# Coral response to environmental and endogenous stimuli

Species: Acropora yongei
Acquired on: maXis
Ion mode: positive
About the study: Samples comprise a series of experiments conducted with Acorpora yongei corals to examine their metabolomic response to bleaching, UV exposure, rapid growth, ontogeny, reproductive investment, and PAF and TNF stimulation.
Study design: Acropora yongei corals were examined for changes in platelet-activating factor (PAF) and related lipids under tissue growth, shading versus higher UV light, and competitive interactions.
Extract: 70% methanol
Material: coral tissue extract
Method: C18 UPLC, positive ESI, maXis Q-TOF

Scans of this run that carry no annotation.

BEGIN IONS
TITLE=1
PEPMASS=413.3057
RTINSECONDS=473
95.0851 472
109.1006 648
121.1023 435
123.1035 416
131.0876 555
147.1147 509
150.1246 999
159.1148 472
161.0894 481
172.0948 435
173.1355 500
176.1098 472
178.1254 463
185.0821 453
187.1455 527
193.0973 453
198.1297 509
202.9858 435
225.0414 444
227.0672 509
227.1751 536
233.2231 601
237.1664 453
241.0748 435
255.1360 555
255.2155 527
268.2120 435
285.2501 472
314.3244 527
321.9563 463
345.2346 999
346.1227 426
351.3070 601
352.3298 509
371.2095 453
374.1833 444
END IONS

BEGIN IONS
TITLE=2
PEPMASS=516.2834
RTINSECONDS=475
146.9794 138
148.9159 153
152.1512 173
173.9926 159
176.9922 588
177.9897 153
179.0773 138
192.0003 138
208.0582 147
226.9439 153
228.9962 159
235.1262 206
241.0775 138
248.0288 402
261.1115 138
280.1434 170
295.2173 129
316.1508 126
339.2843 126
348.1244 132
365.3008 188
367.3196 167
387.1983 132
405.7867 144
427.2517 141
428.2593 188
440.1804 141
445.2665 999
446.2794 353
458.2641 132
477.3057 132
497.3384 159
503.0713 170
513.3137 165
513.3607 150
514.3919 165
END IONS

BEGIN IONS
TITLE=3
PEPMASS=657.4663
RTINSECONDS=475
133.1025 250
144.9812 206
175.0811 169
184.0660 216
192.0062 165
195.0322 199
199.1111 186
222.1070 199
229.2281 172
244.2117 189
258.2221 179
260.9540 182
262.2577 159
311.2337 189
325.2710 192
335.0197 169
339.2990 179
357.1610 192
376.3276 233
391.1715 169
392.3493 199
412.6953 169
452.3317 192
461.2555 172
477.2158 172
499.2398 213
514.4562 500
515.4628 388
531.4026 175
532.4731 999
533.4047 192
533.4738 209
539.3829 223
551.0421 179
561.3801 530
562.3713 263
END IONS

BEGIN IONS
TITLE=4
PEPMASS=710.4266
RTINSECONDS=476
106.0516 91
126.0485 93
165.0970 109
183.0296 99
184.0705 999
185.0776 178
199.1474 95
200.1147 95
200.9573 89
226.9436 103
241.1802 162
242.1785 230
251.2339 125
267.2742 95
272.1925 97
274.1035 89
288.9282 95
306.2014 91
336.9360 123
337.2450 148
349.0826 121
368.8961 93
369.2937 105
422.2095 144
461.3190 109
525.4504 890
525.5686 95
526.4550 340
527.4489 164
529.4264 200
530.3610 95
550.3501 103
573.4126 115
641.2254 95
693.4390 99
708.5103 131
END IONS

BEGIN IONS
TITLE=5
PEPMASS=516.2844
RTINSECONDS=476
137.0552 237
163.1440 201
168.0946 187
173.9911 194
176.9502 194
176.9931 395
179.0638 219
184.0595 172
184.0784 259
185.0680 198
192.0097 234
201.0476 223
210.0722 190
232.1448 216
255.0177 288
271.0445 219
275.1622 190
294.0657 165
299.0695 208
321.2273 180
324.1839 223
333.1895 234
335.0120 187
339.1262 201
359.0058 180
374.1899 176
382.1352 172
420.3061 176
427.2497 284
443.2766 176
445.2703 999
446.2678 323
453.3517 183
454.2632 216
456.3143 305
471.3972 180
END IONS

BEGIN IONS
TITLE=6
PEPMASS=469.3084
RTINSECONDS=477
103.9756 170
110.0607 204
131.0167 166
138.1361 174
149.0980 235
166.1317 197
172.0866 158
174.1053 162
185.0735 170
189.1405 197
191.0311 150
193.0499 255
200.9687 197
203.0392 228
205.0348 181
227.0486 162
240.1173 235
258.1323 220
262.0931 185
265.1564 154
282.9918 201
287.1955 224
310.1635 150
321.8984 208
325.1954 185
325.2384 181
332.8265 174
345.1451 204
370.1626 174
381.7115 174
423.2941 158
426.1981 181
449.2805 177
451.3123 999
466.3297 174
467.3103 255
END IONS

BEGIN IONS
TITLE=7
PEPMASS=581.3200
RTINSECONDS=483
90.9756 105
95.0850 213
97.0983 113
106.0764 135
109.1004 107
121.0650 107
125.0616 513
126.0711 98
127.1504 162
137.0927 125
143.0704 361
144.0751 105
151.0779 119
155.0043 201
173.0213 137
184.0717 162
199.0984 531
200.1010 125
205.0977 96
217.1097 146
235.0652 103
242.9042 127
249.2698 121
267.2693 306
299.1560 139
309.1307 109
335.2202 113
341.3014 314
342.3123 105
422.2615 103
466.3553 100
483.3672 999
483.4270 98
484.1697 98
484.3630 260
485.3706 117
END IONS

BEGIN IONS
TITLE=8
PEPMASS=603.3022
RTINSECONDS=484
104.1197 88
120.9620 75
139.1133 78
143.0724 75
149.0567 87
158.9643 84
179.1838 90
180.0667 75
184.0766 91
207.1176 88
262.9223 146
267.2671 81
273.0865 104
295.1248 91
314.8709 76
327.1255 85
336.2520 82
337.0655 123
339.3024 137
351.2093 104
363.0182 85
377.2261 73
387.2529 75
403.3206 104
443.2525 228
461.2662 90
483.3686 247
492.3488 75
503.3148 102
505.3530 999
506.3528 443
507.3579 78
523.3428 107
590.1609 88
599.8262 75
601.3979 84
END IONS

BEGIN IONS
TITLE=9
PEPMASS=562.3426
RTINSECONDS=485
115.9565 708
155.0071 597
161.0941 833
201.1127 847
206.1249 527
207.1061 847
248.0300 527
249.1597 569
251.1805 819
277.2263 569
287.1282 583
288.9206 916
301.1349 527
311.0018 819
335.2455 680
352.2283 763
365.1029 611
388.6562 902
427.3079 583
428.2426 597
428.8812 513
431.2337 638
441.3098 513
447.3928 541
459.3381 597
479.7434 958
491.1880 527
496.2469 680
505.3143 680
550.0984 513
553.5674 652
559.2900 999
559.3503 666
559.3646 541
559.3782 583
560.3636 541
END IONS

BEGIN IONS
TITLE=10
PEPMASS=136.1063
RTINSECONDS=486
90.0438 166
104.0464 184
106.0645 309
108.0756 93
120.0799 999
121.0881 965
122.0903 285
122.9088 75
132.0801 112
134.0956 280
END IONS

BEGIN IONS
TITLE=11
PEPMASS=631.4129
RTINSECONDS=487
128.0789 484
151.0656 524
157.0880 484
165.1458 504
184.0743 613
186.0850 662
200.9576 445
216.9293 514
217.0876 524
226.9529 939
228.0606 504
255.1325 455
278.1451 662
281.1070 544
288.9183 999
294.9437 534
304.8591 495
306.1984 445
317.2487 534
318.0646 455
330.1527 435
334.2407 534
339.2856 435
346.1074 435
357.1460 682
375.2807 435
407.2834 484
418.7617 504
447.2289 445
454.7137 643
493.3785 583
528.7314 445
531.3889 524
562.8636 633
625.7088 514
628.5117 465
END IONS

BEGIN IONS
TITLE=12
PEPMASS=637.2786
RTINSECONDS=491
95.0850 101
151.0167 184
158.9798 121
181.0294 177
193.1192 134
199.0915 164
226.9535 209
239.0394 108
278.1882 106
292.3043 108
296.1516 121
313.0691 101
323.1353 114
337.0234 235
338.0281 106
362.0975 139
393.0858 161
395.0780 119
409.7250 156
453.3608 103
458.3663 161
463.2237 121
466.8588 124
499.8759 114
501.1091 131
521.3211 103
522.2667 207
525.1872 177
530.8384 108
537.3649 126
581.2423 999
582.2444 447
583.2726 154
584.2632 182
616.3699 114
635.4330 225
END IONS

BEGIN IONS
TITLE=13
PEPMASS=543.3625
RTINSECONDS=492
96.0908 328
107.9641 220
124.0745 403
144.0026 306
153.0508 360
156.9856 317
171.0204 408
174.1289 231
193.0443 370
193.9966 231
200.9552 328
226.9406 279
229.2851 226
250.1720 295
277.1002 370
277.2659 220
315.9912 381
323.6896 301
336.2043 311
407.3271 349
409.3177 355
425.3355 295
428.3164 242
457.3260 236
458.3530 242
461.3148 215
474.3239 617
479.3081 999
519.2913 290
521.3184 231
522.3326 268
523.2672 220
527.3998 215
534.3928 209
540.3441 440
541.8533 263
END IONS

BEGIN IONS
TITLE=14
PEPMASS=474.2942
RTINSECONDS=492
138.0870 362
151.1070 419
184.0731 500
185.0951 387
195.0931 435
200.9495 395
222.1690 387
226.9466 451
253.1651 492
262.1542 572
279.1214 427
283.2629 741
292.8963 451
302.2477 427
309.0708 395
346.2809 532
366.2253 419
410.3451 524
411.3173 492
422.2137 556
427.2339 508
427.3449 371
430.3618 419
431.3160 427
433.2940 387
437.3217 459
442.2255 532
445.3028 411
446.3449 564
455.3159 556
458.3573 435
471.3309 371
471.3593 999
471.3945 395
472.2143 387
472.3578 806
END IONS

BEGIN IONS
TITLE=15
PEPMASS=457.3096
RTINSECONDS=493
95.0808 187
117.0733 191
131.0870 208
138.1311 191
149.1341 187
157.0576 191
165.0506 180
172.1149 184
173.0928 180
184.0753 194
187.1474 142
190.1651 156
199.1442 142
201.1658 146
225.2195 170
227.1411 173
227.1801 198
235.1316 225
235.1743 274
295.1001 156
295.1514 194
307.0895 149
356.3479 198
379.2494 208
390.1476 149
393.0185 229
393.7527 201
409.3290 194
411.3528 146
417.0232 156
421.3096 177
439.3152 999
440.3120 291
441.7477 166
455.2768 191
455.3303 239
END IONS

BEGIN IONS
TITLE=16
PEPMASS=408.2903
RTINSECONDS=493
94.0242 218
122.0559 167
123.0654 244
131.0870 179
133.0631 135
136.0720 215
137.0643 152
151.0934 119
154.0838 102
161.9613 123
164.1015 392
178.1180 701
179.1220 106
180.1703 111
184.0754 247
187.0739 150
188.0960 150
192.1377 305
195.0316 119
195.1177 119
199.0824 106
201.1601 116
206.1474 380
207.1543 145
209.1038 179
220.1235 104
220.1678 128
221.1726 290
227.1041 131
233.0549 126
248.1568 157
250.1737 999
251.1802 382
252.9493 111
266.1758 220
267.1656 148
END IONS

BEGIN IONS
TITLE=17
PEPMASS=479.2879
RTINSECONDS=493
124.9380 363
137.0782 328
141.0893 356
162.9455 307
164.1060 286
165.0532 300
177.0876 321
184.0700 272
193.1545 272
219.0736 377
219.7753 279
235.0492 335
250.1747 475
265.1396 265
265.1849 265
273.0826 363
283.2590 398
296.1643 272
324.1618 279
343.2169 300
363.1878 384
363.2610 929
365.2540 363
385.3118 412
405.2649 831
405.2987 349
419.2873 747
435.2673 342
439.3110 405
441.3283 265
444.3281 363
457.2790 286
461.3007 999
462.3047 580
477.2912 447
477.3306 384
END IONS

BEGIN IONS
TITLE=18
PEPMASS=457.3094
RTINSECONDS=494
119.0821 73
134.0012 72
147.1187 90
154.9991 96
159.1167 58
167.0687 62
191.1074 85
205.0113 101
205.0483 69
205.1481 94
209.0834 68
211.1460 77
216.1171 55
241.1445 63
267.0644 100
280.0789 52
283.1984 55
292.6910 90
296.0886 111
302.2468 66
354.3216 66
363.3391 73
369.2505 55
392.2017 56
396.3391 69
397.1676 49
407.2294 48
423.3376 121
432.2451 51
439.3134 316
439.3870 77
440.3268 138
441.3104 79
455.0511 80
455.2701 116
455.3337 999
END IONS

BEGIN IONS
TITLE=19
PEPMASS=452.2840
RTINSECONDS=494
135.1185 985
165.1220 638
184.0644 708
209.0258 791
223.9594 597
233.0364 638
241.0394 750
241.9610 777
246.1083 527
251.0881 666
254.0834 694
269.9406 555
271.3190 500
279.1105 500
283.2687 569
315.3113 832
319.2106 513
341.2909 652
354.2242 610
364.2691 805
370.3106 513
373.2077 610
400.3249 610
416.3198 805
430.2159 583
436.2222 735
449.3116 999
450.3087 583
450.4059 652
END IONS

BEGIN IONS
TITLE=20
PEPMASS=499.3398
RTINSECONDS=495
107.0599 447
109.1020 295
116.0718 431
155.0035 325
158.9619 711
185.1162 378
197.0404 530
206.1270 371
207.1355 447
209.1179 310
226.9441 658
243.1668 318
250.1618 386
312.1388 363
353.1800 303
361.0514 303
365.1661 318
372.2625 681
414.2676 333
416.2670 325
419.1753 484
439.3087 545
439.3536 522
440.3094 545
441.3353 447
455.3059 303
457.3222 999
458.2791 424
458.3389 348
460.3432 401
462.1771 333
463.1745 378
466.2893 310
482.3906 356
496.4844 341
497.3324 454
END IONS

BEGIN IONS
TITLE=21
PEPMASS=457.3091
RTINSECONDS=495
129.9819 80
133.0998 73
135.0400 71
136.9221 99
146.0995 126
170.0777 157
175.1042 81
188.0959 104
194.1071 93
195.1038 99
197.0741 71
205.0400 116
206.1157 114
211.0999 76
225.0462 83
231.1053 107
231.1538 109
234.1377 88
242.9746 90
264.2749 92
273.1778 73
331.1829 76
343.1394 86
352.2733 119
392.9000 119
398.2833 88
409.3248 88
411.0620 85
415.2975 83
437.2041 74
438.3492 81
439.3221 164
440.0384 92
447.2904 81
454.2962 74
455.3337 999
END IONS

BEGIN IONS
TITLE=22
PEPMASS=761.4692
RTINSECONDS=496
184.0689 999
185.0730 300
200.9541 310
226.9431 273
249.1840 268
266.9638 279
267.2630 294
288.9174 321
311.1869 315
323.9647 279
333.2179 273
334.2686 252
336.9228 384
337.2699 263
349.1525 300
352.2085 379
363.9397 258
374.0890 258
381.1974 258
426.0572 315
429.2633 284
467.2442 315
475.2063 289
483.3362 363
486.2502 342
502.5117 352
505.4068 294
540.8796 300
557.2757 300
558.7895 321
581.3448 273
622.3607 273
675.9146 268
679.5361 263
690.4953 305
692.4997 268
END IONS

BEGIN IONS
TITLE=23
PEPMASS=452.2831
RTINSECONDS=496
109.1000 783
115.1091 729
121.0645 594
123.1139 688
161.0154 553
165.0838 716
169.0218 675
174.1022 810
184.0747 688
213.9839 607
223.9638 716
230.1292 648
241.9613 621
247.1556 540
301.2035 621
321.2373 742
350.2196 931
358.2211 594
362.7138 999
364.2390 864
368.2534 594
375.1174 769
378.3196 850
383.3257 553
388.4393 675
395.3298 540
404.1432 553
410.2877 594
413.2945 567
417.3197 742
419.2694 769
422.3067 756
427.3316 634
435.2962 661
436.2683 837
450.3034 607
END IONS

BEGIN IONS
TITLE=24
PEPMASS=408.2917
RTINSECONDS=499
95.0345 103
108.0408 109
109.1004 125
109.1191 107
112.9884 101
117.0715 105
129.0492 113
135.0081 105
136.0719 125
145.1026 259
150.0668 121
150.0903 508
150.1131 113
163.0146 109
165.1109 105
173.1055 154
178.1183 216
181.1017 103
195.1128 101
197.1027 146
206.1484 370
208.1558 123
209.0152 99
213.1673 176
221.1709 184
237.1538 115
248.1618 133
250.1774 999
251.1804 170
253.1020 113
256.2654 123
257.8608 117
270.3081 101
271.2120 139
301.2075 103
316.2498 164
END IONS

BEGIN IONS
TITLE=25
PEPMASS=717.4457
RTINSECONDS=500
141.0186 449
165.9880 644
181.1283 406
184.0716 999
205.1487 508
222.1749 381
226.9615 550
235.9872 423
250.1783 500
292.2664 449
294.9366 601
302.2303 559
303.1167 423
306.2745 542
311.6722 432
315.1532 406
319.1013 525
342.0865 491
356.0893 508
365.1747 390
376.3273 610
391.1316 567
401.2087 432
401.2446 449
408.2996 390
413.3337 415
418.1219 398
423.0728 432
519.4544 415
568.4622 491
571.3937 500
617.3624 466
618.4013 406
632.3713 508
679.5115 415
686.3715 432
END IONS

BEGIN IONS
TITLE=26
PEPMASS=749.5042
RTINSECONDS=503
145.1040 343
151.0736 418
184.0730 716
196.0710 432
214.0175 388
216.0604 365
238.9726 477
241.0198 358
257.1401 350
265.9619 388
306.1647 358
306.2739 642
307.2870 432
341.2938 380
343.2181 492
345.1171 380
366.9130 440
411.1821 462
451.3077 403
453.3583 403
463.2832 999
464.2846 373
479.2142 358
480.9101 425
481.2157 432
532.3731 410
545.1642 470
560.8090 485
562.4173 477
564.2548 365
564.4628 358
605.4473 350
678.4158 350
733.5101 395
738.4286 350
747.4741 425
END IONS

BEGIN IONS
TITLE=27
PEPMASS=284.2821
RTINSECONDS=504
88.0872 183
93.0681 458
96.0658 433
97.0681 866
102.0903 999
103.0991 391
107.0874 458
109.0965 375
111.0807 416
116.1081 450
119.1329 208
121.0937 483
125.0967 491
128.1130 583
134.0966 366
147.0497 158
163.1446 450
200.2111 383
206.2055 441
214.2123 225
214.2414 466
242.2600 425
260.0777 241
267.1085 275
277.1409 308
END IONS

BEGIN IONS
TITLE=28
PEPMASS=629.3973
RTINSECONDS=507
107.0440 592
159.0046 709
183.0327 616
184.0734 627
189.1573 592
195.1074 709
200.1010 546
213.1066 534
220.1392 546
226.9501 999
235.0044 592
249.0564 709
271.1140 790
275.1067 639
289.9310 627
327.2268 650
342.3119 592
361.2500 639
379.1424 557
381.2301 686
389.2298 534
435.3313 650
458.9549 546
472.2888 674
479.3693 686
493.3293 616
494.3316 592
500.7087 546
519.3785 592
529.3040 546
533.3929 709
533.4742 557
534.2697 616
609.3133 709
625.1170 755
627.4232 674
END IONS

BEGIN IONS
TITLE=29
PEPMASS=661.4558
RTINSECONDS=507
90.9756 500
155.0073 402
158.9666 419
192.0009 500
203.0623 402
226.9531 446
233.0680 455
260.2314 482
261.1504 473
264.2729 643
267.2642 500
275.8876 544
278.0823 402
287.1522 410
302.2415 455
303.2560 562
304.9949 544
362.9352 446
381.2936 999
382.3068 410
466.3168 517
467.3238 419
467.3625 410
468.3397 544
473.3534 571
488.3567 428
499.3113 464
524.5073 544
533.3179 464
561.3824 464
599.3300 473
605.4537 455
624.9031 428
658.3533 410
659.1144 491
659.4495 410
END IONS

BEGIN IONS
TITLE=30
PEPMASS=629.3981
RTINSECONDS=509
97.1004 611
123.0461 647
145.0989 552
200.9466 658
207.1381 517
215.0285 588
217.1553 505
220.9373 529
237.1174 517
270.9765 599
276.2568 494
288.9152 999
295.2998 494
303.2181 658
329.0440 588
341.3481 647
345.1681 505
367.3430 494
387.7238 517
395.3279 588
399.2510 552
421.8959 858
457.2642 505
492.3453 564
493.3264 611
533.3412 505
561.4253 611
562.2886 682
565.4596 552
569.3659 564
591.3957 541
592.2866 764
609.3036 588
613.3802 576
626.4417 611
627.4313 823
END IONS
